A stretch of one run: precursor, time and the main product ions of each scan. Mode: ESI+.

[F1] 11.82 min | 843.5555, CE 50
strong (>30%): 119.108 208.435 233.009

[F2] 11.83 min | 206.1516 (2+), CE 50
strong (>30%): 206.152
medium (5-30%): 58.065 60.081 70.065 84.081 184.157 241.154
weak (<5%): 59.073 98.096 128.107 138.091 143.154 183.148 195.149

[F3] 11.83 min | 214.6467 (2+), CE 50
strong (>30%): 67.054 70.065 84.081 90.055 152.070 228.170 294.216
medium (5-30%): 92.078 124.075 147.612 191.645 214.647 322.212 357.252

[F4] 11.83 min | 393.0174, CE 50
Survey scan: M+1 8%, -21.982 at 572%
strong (>30%): 94.958 141.941 142.948 181.010 256.980 297.748 322.254

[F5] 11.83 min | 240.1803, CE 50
strong (>30%): 91.124 102.813 122.468 161.232

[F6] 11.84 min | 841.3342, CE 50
strong (>30%): 95.962 101.158 123.524 126.579 179.699

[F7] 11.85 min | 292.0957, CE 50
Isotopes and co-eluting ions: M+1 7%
strong (>30%): 109.076 112.134 125.963 153.066 168.149 212.140 256.999

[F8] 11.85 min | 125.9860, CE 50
strong (>30%): 84.959 108.045
medium (5-30%): 81.033 82.979 91.073 101.886

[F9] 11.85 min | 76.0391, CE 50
strong (>30%): 55.933 70.519 76.040

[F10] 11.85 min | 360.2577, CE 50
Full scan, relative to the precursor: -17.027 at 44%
strong (>30%): 70.065 71.946 91.055 138.844 360.261

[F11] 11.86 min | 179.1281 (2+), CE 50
strong (>30%): 70.065 84.081 152.071 179.128 228.170
medium (5-30%): 58.065 60.081 67.054 85.065 92.078 147.612 183.149 229.154 340.222

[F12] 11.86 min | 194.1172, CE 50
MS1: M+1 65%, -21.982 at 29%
strong (>30%): 58.065 135.044 194.117
medium (5-30%): 107.049 176.070

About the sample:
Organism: Homo sapiens (uninfected)
MS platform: Thermo Orbitrap Exploris 240
Time: 8 h
Treatment: vehicle (DMSO)
Health: uninfected
Material: red blood cells
This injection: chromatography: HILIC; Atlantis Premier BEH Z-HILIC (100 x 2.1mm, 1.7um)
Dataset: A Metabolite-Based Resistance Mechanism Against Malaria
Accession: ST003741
